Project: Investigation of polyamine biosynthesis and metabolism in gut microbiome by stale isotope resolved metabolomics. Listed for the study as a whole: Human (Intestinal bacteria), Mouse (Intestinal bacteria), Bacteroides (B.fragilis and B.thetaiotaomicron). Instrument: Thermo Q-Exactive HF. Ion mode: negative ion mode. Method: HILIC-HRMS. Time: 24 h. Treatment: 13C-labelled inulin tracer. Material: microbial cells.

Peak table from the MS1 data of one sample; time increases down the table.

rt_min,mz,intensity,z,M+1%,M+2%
17.43,61.004,7.4e5,-,-,-
17.43,60.979,4.8e5,-,-,-
17.44,61.986,2.7e6,-,-,-
17.44,93.032,6.4e5,-,-,-
17.45,65.012,8.6e5,-,-,-
17.47,68.994,1.6e6,-,-,-
17.47,61.995,1.1e6,-,-,-
17.48,61.986,2.9e6,-,-,-
17.48,115.074,1.7e6,-,-,-
17.48,65.012,9.9e5,-,-,-
17.48,96.967,8.4e5,-,-,-
17.48,121.027,7.5e5,-,-,-
17.48,87.043,6.8e5,-,-,-
17.48,59.012,6.3e5,-,-,-
17.48,143.105,6.2e5,1,10,-
17.48,88.986,4.6e5,-,-,-
17.50,143.105,5.2e5,-,-,-
17.52,91.020,2.8e6,-,-,-
17.52,101.058,1.5e6,-,-,-
17.52,87.043,4.6e5,-,-,-
17.52,146.963,3.8e5,-,-,-
17.52,62.995,9.9e5,-,-,-
17.54,115.074,1.3e6,-,-,-
17.55,91.020,3.3e6,-,-,-
17.57,62.995,8.3e5,-,-,-
17.58,115.074,1.3e6,-,-,-
17.58,68.994,1.3e6,-,-,-
17.58,59.012,5.4e5,1,6,-
17.58,93.032,4.8e5,-,-,-
17.60,143.105,5.2e5,-,-,-
17.63,91.020,3.4e6,-,-,-
17.63,61.994,1.3e6,-,-,-
17.63,93.032,5.1e5,-,-,-
17.66,61.986,2.0e6,-,-,-
17.67,59.012,5.0e5,-,-,-
17.67,84.007,4.8e5,-,-,-
17.67,87.043,4.7e5,-,-,-
17.69,68.994,1.3e6,-,-,-
17.69,93.032,5.2e5,-,-,-
17.73,91.020,5.4e6,-,-,-
17.73,61.986,3.4e6,-,-,-
17.73,101.058,2.4e6,-,-,-
17.73,115.074,2.0e6,-,-,-
17.73,68.994,1.9e6,-,-,-
17.73,165.038,1.7e6,-,-,-
17.73,62.995,1.5e6,-,-,-
17.73,65.012,1.0e6,-,-,-
17.73,96.967,9.0e5,-,-,-
17.73,121.027,9.0e5,1,7,-
17.73,87.043,7.4e5,-,-,-
17.73,143.105,7.2e5,-,-,-
17.73,59.012,5.7e5,-,-,-
17.73,298.043,5.5e5,-,-,-
17.73,157.121,5.0e5,-,-,-
17.73,146.963,4.8e5,-,-,-
17.76,61.994,1.3e6,-,-,-
17.81,91.020,4.9e6,-,-,-
17.81,68.994,1.5e6,-,-,-
17.81,146.963,4.4e5,-,-,-
17.82,59.012,5.5e5,-,-,-
17.84,93.032,6.3e5,-,-,-
17.88,101.058,2.6e6,-,-,-
17.88,93.032,7.2e5,-,-,-
17.92,91.020,4.6e6,-,-,-
17.92,94.978,3.9e5,-,-,-
17.93,115.074,1.8e6,1,7,-
17.93,121.027,7.9e5,1,9,-
17.93,146.963,3.8e5,-,-,-
17.95,68.994,1.8e6,-,-,-
17.95,65.012,1.3e6,-,-,-
17.95,84.007,8.1e5,-,-,-
17.95,59.012,6.6e5,-,-,-
17.99,61.986,3.7e6,-,-,-
17.99,101.058,2.7e6,-,-,-
17.99,68.994,2.1e6,-,-,-
17.99,115.074,1.7e6,-,-,-
17.99,96.967,1.0e6,-,-,-
17.99,93.032,9.6e5,1,7,-
17.99,65.012,8.3e5,-,-,-
17.99,87.043,8.3e5,1,6,-
17.99,94.978,7.4e5,-,-,-
17.99,88.986,6.3e5,-,-,-
17.99,90.969,5.8e5,-,-,-
17.99,100.983,5.2e5,-,-,-
17.99,59.012,4.9e5,-,-,-
17.99,74.989,4.1e5,-,-,-
17.99,92.019,3.6e5,-,-,-
17.99,129.090,3.6e5,1,5,-
17.99,146.963,4.3e5,-,-,-
18.01,115.074,1.3e6,-,-,-
18.01,62.995,9.1e5,-,-,-
18.02,143.105,5.1e5,-,-,-
18.03,62.995,1.0e6,-,-,-
18.03,65.012,6.8e5,1,6,-
18.05,59.012,5.4e5,-,-,-
18.06,68.994,1.4e6,-,-,-
18.06,84.007,4.6e5,-,-,-
18.07,59.012,6.1e5,-,-,-
18.08,115.074,1.3e6,-,-,-
18.12,61.994,1.2e6,-,-,-
18.13,68.994,2.0e6,-,-,-
18.13,87.043,8.9e5,-,-,-
18.13,146.963,3.9e5,-,-,-
18.13,91.020,6.4e6,1,2,2
18.13,61.986,3.6e6,-,-,-
18.13,101.058,2.6e6,1,6,-
18.13,61.994,2.5e6,-,-,-
18.13,115.074,1.6e6,-,-,-
18.13,65.012,9.9e5,-,-,-
18.13,93.032,8.5e5,1,8,-
18.13,84.007,8.4e5,1,3,-
18.13,59.012,6.5e5,-,-,-
18.13,88.986,5.9e5,-,-,-
18.15,61.994,1.3e6,-,-,-
18.15,146.963,3.7e5,-,-,-
18.16,68.994,1.8e6,-,-,-
18.16,96.967,1.0e6,-,-,-
18.16,87.043,8.3e5,-,-,-
18.16,121.027,6.4e5,-,-,-
18.20,61.994,1.2e6,-,-,-
18.20,61.003,4.4e5,-,-,-
18.21,61.994,1.3e6,-,-,-
18.22,60.979,6.7e5,-,-,-
18.23,61.004,7.5e5,-,-,-
18.24,91.020,4.6e6,-,-,-
18.24,101.058,2.0e6,-,-,-
18.24,61.994,1.7e6,-,-,-
18.24,68.994,1.5e6,-,-,-
18.24,62.995,1.3e6,-,-,-
18.24,84.007,6.7e5,-,-,-
18.24,93.032,6.4e5,-,-,-
18.24,59.012,4.9e5,-,-,-
18.26,68.994,1.2e6,-,-,-
18.26,84.007,5.1e5,1,4,-
18.27,62.995,1.1e6,-,-,-
18.30,121.027,4.9e5,-,-,-
18.31,146.963,4.5e5,-,-,-
18.32,68.994,1.4e6,-,-,-
18.32,65.012,9.5e5,-,-,-
18.33,59.012,5.2e5,1,8,-
18.34,115.074,1.5e6,-,-,-
18.36,143.105,5.0e5,-,-,-
18.37,91.020,5.7e6,-,-,-
18.37,61.986,3.2e6,-,-,-
18.37,101.058,2.3e6,-,-,-
18.37,68.994,1.7e6,-,-,-
18.37,115.074,1.4e6,-,-,-
18.37,84.007,6.7e5,1,2,-
18.37,87.043,6.6e5,-,-,-
18.39,115.074,1.5e6,-,-,-
18.42,68.994,1.1e6,-,-,-
18.42,93.032,4.1e5,-,-,-
18.44,121.027,5.7e5,-,-,-
18.44,143.105,5.2e5,-,-,-
18.45,61.986,3.1e6,-,-,-
18.45,61.995,1.3e6,-,-,-
18.45,65.012,7.1e5,-,-,-
18.45,94.978,5.0e5,-,-,-
18.45,146.963,4.6e5,-,-,-
18.45,68.994,1.7e6,1,1,-
18.45,115.074,1.5e6,-,-,-
18.45,93.032,8.1e5,-,-,-
18.45,87.043,6.7e5,-,-,-
18.45,88.986,4.8e5,-,-,-
18.46,59.012,5.9e5,-,-,-
18.47,91.020,2.7e6,-,-,-
18.48,61.995,1.7e6,-,-,-
18.49,65.012,7.5e5,-,-,-
18.52,121.027,5.4e5,-,-,-
18.52,101.058,1.1e6,-,-,-
18.53,60.978,7.5e5,-,-,-
18.53,61.995,1.1e6,-,-,-
18.55,68.994,1.3e6,1,1,-
18.55,146.963,4.4e5,-,-,-
18.56,59.012,4.7e5,-,-,-
18.58,65.012,6.7e5,-,-,-
18.58,93.032,5.8e5,-,-,-
18.58,87.043,5.6e5,-,-,-
18.59,115.074,1.0e6,-,-,-
18.59,143.105,4.3e5,-,-,-
18.61,91.020,4.8e6,-,-,-
18.61,68.994,1.6e6,-,-,-
18.61,115.074,1.3e6,-,-,-
18.61,62.995,1.3e6,-,-,-
18.61,121.027,5.9e5,-,-,-
18.64,68.994,1.2e6,-,-,-
18.64,65.012,7.6e5,-,-,-
18.64,59.012,5.4e5,-,-,-
18.64,121.027,4.7e5,-,-,-
18.66,59.012,4.4e5,-,-,-
18.68,115.074,1.1e6,-,-,-
18.69,59.012,3.9e5,-,-,-
18.73,84.007,6.2e5,-,-,-
18.73,59.012,4.4e5,-,-,-
18.74,91.020,5.7e6,1,2,3
18.74,68.994,1.9e6,-,-,-
18.74,115.074,1.6e6,-,-,-
18.74,93.032,8.1e5,-,-,-
18.74,87.043,8.1e5,1,5,7
18.74,94.978,5.7e5,-,-,-
18.74,100.983,4.6e5,-,-,-
18.74,143.105,4.5e5,-,-,-
18.74,65.012,8.4e5,-,-,-
18.79,93.032,4.7e5,-,-,-
18.80,68.994,1.3e6,-,-,-
18.80,65.012,7.6e5,-,-,-
18.80,59.012,5.1e5,-,-,-
18.83,146.963,4.7e5,-,-,-
18.85,93.032,5.9e5,-,-,-
18.85,121.027,3.9e5,-,-,-
18.85,94.978,3.8e5,-,-,-
18.85,59.012,4.7e5,-,-,-
18.85,146.963,4.6e5,-,-,-
18.89,91.020,4.8e6,-,-,-
18.89,61.986,2.9e6,-,-,-
18.89,101.058,2.1e6,-,-,-
18.89,68.994,1.6e6,-,-,-
18.89,65.012,8.5e5,1,4,-
18.89,93.032,6.7e5,1,9,-
18.89,96.967,6.7e5,-,-,-
18.89,59.012,5.9e5,-,-,-
18.89,84.007,5.9e5,-,-,-
18.90,115.074,1.4e6,-,-,-
18.90,143.105,5.1e5,1,10,-
18.91,121.027,5.7e5,1,13,-
18.95,91.020,4.2e6,1,2,-
18.95,101.058,1.8e6,-,-,-
18.95,68.994,1.3e6,-,-,-
19.00,65.012,7.1e5,-,-,-
19.00,167.994,1.0e6,-,-,-
19.01,121.027,5.1e5,-,-,-
19.03,65.012,5.5e5,1,4,-
19.04,59.012,4.8e5,-,-,-
19.05,61.994,1.7e6,-,-,-
19.05,115.074,1.4e6,-,-,-
19.05,68.994,1.3e6,-,-,-
19.05,65.012,8.0e5,1,3,-
19.05,84.007,6.2e5,-,-,-
19.08,101.058,1.4e6,-,-,-
19.08,61.994,1.1e6,-,-,-
19.10,91.020,4.6e6,-,-,-
19.10,101.058,2.0e6,-,-,-
19.10,61.994,1.6e6,-,-,-
19.11,61.995,1.3e6,-,-,-
19.11,59.012,5.1e5,-,-,-
19.11,84.007,4.9e5,-,-,-
19.11,121.027,4.7e5,-,-,-
19.15,115.074,1.5e6,-,-,-
19.15,121.027,6.0e5,-,-,-
19.15,143.105,4.9e5,-,-,-
19.15,101.058,1.7e6,-,-,-
19.15,68.994,1.3e6,-,-,-
19.15,146.963,7.9e5,-,-,-
19.15,93.032,5.8e5,-,-,-
19.16,59.012,4.9e5,-,-,-
19.19,68.994,1.4e6,-,-,-
19.19,94.978,5.5e5,-,-,-
19.23,101.058,2.1e6,-,-,-
19.23,61.994,1.7e6,-,-,-
19.23,68.994,1.6e6,-,-,-
19.23,62.995,1.3e6,-,-,-
19.23,65.012,8.2e5,-,-,-
19.23,93.032,7.2e5,-,-,-
19.23,96.967,7.0e5,-,-,-
19.23,87.043,6.6e5,-,-,-
19.23,59.012,5.9e5,-,-,-
19.23,143.105,4.1e5,-,-,-
19.23,91.020,4.8e6,1,2,-
19.29,93.032,4.7e5,-,-,-
19.30,146.963,5.2e5,-,-,-
19.30,61.986,2.8e6,-,-,-
19.30,101.058,2.1e6,-,-,-
19.30,115.074,1.6e6,-,-,-
19.30,143.105,4.9e5,1,13,-
19.30,121.027,4.8e5,-,-,-
19.32,121.027,4.4e5,-,-,-
19.35,59.012,4.8e5,-,-,-
19.35,68.994,1.2e6,-,-,-
19.35,115.074,1.2e6,-,-,-
19.37,91.020,2.5e6,-,-,-
19.38,61.995,1.3e6,-,-,-
19.39,91.020,6.3e6,-,-,-
19.39,61.986,3.2e6,-,-,-
19.39,101.058,2.5e6,-,-,-
19.39,61.994,2.3e6,-,-,-
19.39,68.994,1.9e6,-,-,-
19.39,115.074,1.6e6,-,-,-
19.39,65.012,8.3e5,-,-,-
19.39,100.983,7.5e5,-,-,-
19.39,84.007,7.0e5,-,-,-
19.39,59.012,5.5e5,1,6,-
19.39,74.989,3.7e5,-,-,-
19.41,61.995,1.1e6,-,-,-
19.41,91.020,5.9e6,1,3,-
19.41,115.074,1.5e6,-,-,-
19.41,59.012,5.7e5,-,-,-
19.42,61.995,1.0e6,-,-,-
19.44,101.058,1.5e6,-,-,-
19.45,61.986,2.1e6,-,-,-
19.46,68.994,1.1e6,-,-,-
19.48,61.986,3.1e6,-,-,-
19.48,121.027,6.5e5,-,-,-
19.49,101.058,2.4e6,-,-,-
19.49,115.074,1.7e6,-,-,-
19.49,65.012,8.8e5,1,4,-
19.49,59.012,6.9e5,1,4,-
19.49,143.105,5.2e5,-,-,-
19.49,112.983,3.6e5,-,-,-
19.53,59.012,4.5e5,-,-,-
19.54,60.979,5.1e5,-,-,-
19.55,101.058,1.3e6,-,-,-
19.55,61.995,1.2e6,-,-,-
19.56,100.983,1.4e6,-,-,-
19.56,65.012,6.4e5,-,-,-
19.57,146.963,8.9e5,-,-,-
19.57,59.012,5.0e5,-,-,-
19.57,100.983,2.1e6,-,-,-
19.58,91.020,4.3e6,-,-,-
19.58,61.986,2.7e6,1,4,-
19.58,101.058,2.1e6,-,-,-
19.58,115.074,1.4e6,-,-,-
19.58,68.994,1.4e6,-,-,-
19.58,65.012,7.6e5,-,-,-
19.58,143.105,4.7e5,-,-,-
19.60,61.995,1.0e6,-,-,-
19.60,59.012,4.5e5,-,-,-
19.61,100.983,2.0e6,-,-,-
19.61,61.986,1.7e6,-,-,-
19.61,68.994,1.1e6,-,-,-
19.65,100.983,2.8e6,-,-,-
19.65,146.964,4.3e5,-,-,-
19.66,122.965,7.7e5,-,-,-
19.66,144.973,5.3e5,-,-,-
19.67,140.976,4.0e5,-,-,-
19.67,115.074,1.4e6,-,-,-
19.68,65.012,7.2e5,-,-,-
19.68,100.983,8.8e6,-,-,-
19.68,91.020,6.0e6,-,-,-
19.68,101.058,2.3e6,-,-,-
19.68,61.986,2.0e6,-,-,-
19.68,68.994,1.6e6,-,-,-
19.68,84.007,7.7e5,1,6,-
19.68,59.012,5.5e5,-,-,-
19.70,122.965,1.6e6,-,-,-
19.72,122.965,2.2e6,-,-,-
19.72,101.058,1.7e6,-,-,-
19.75,91.020,4.7e6,-,-,-
19.75,68.994,1.5e6,-,-,-
19.75,62.995,1.4e6,-,-,-
19.78,122.965,6.6e6,-,-,-
19.78,91.020,4.7e6,-,-,-
19.78,166.955,1.9e6,-,-,-
19.78,115.074,1.5e6,-,-,-
19.81,122.965,5.3e6,-,-,-
19.83,61.995,1.0e6,-,-,-
19.84,162.957,5.4e5,-,-,-
19.86,68.994,9.9e5,-,-,-
19.88,166.955,4.3e6,-,-,-
19.88,144.973,3.0e6,-,-,-
19.88,61.003,9.1e5,-,-,-
19.91,166.955,8.1e6,-,-,-
19.91,91.020,6.1e6,-,-,-
19.91,68.994,2.0e6,-,-,-
19.91,115.074,1.9e6,1,8,-
19.91,165.038,1.7e6,-,-,-
19.91,121.027,8.7e5,-,-,-
19.91,93.032,7.6e5,1,10,-
19.91,65.012,7.3e5,1,4,-
19.91,59.012,7.3e5,-,-,-
19.91,239.057,5.5e5,-,-,-
19.92,162.957,1.6e6,-,-,-
19.92,74.994,4.5e5,-,-,-
19.94,61.995,9.8e5,-,-,-
19.94,101.058,1.8e6,-,-,-
19.94,68.994,1.5e6,-,-,-
19.95,171.958,8.1e6,-,-,-
19.95,140.976,8.1e6,-,-,-
20.00,68.994,1.1e6,-,-,-
20.00,60.979,5.9e5,-,-,-
20.01,166.955,6.3e6,-,-,-
20.01,180.958,4.3e6,-,-,-
20.01,237.930,2.7e6,1,3,-
20.01,253.925,1.5e6,-,-,-
20.01,74.994,8.1e5,-,-,-
20.01,96.986,7.8e5,-,-,-
20.01,143.105,6.6e5,-,-,-
20.01,293.917,6.1e5,-,-,-
20.01,196.953,6.1e5,-,-,-
20.01,165.971,5.3e5,-,-,-
20.01,652.784,4.6e5,-,-,-
20.01,80.009,3.8e5,-,-,-
20.01,61.995,1.1e6,-,-,-
20.02,101.986,4.6e5,-,-,-
20.02,68.994,1.6e6,-,-,-
20.03,101.058,2.1e6,-,-,-
20.03,61.994,2.0e6,-,-,-
20.03,62.995,1.4e6,-,-,-
20.03,85.984,4.5e5,-,-,-
20.06,400.864,8.2e6,1,5,2
20.06,334.893,5.8e6,1,4,2
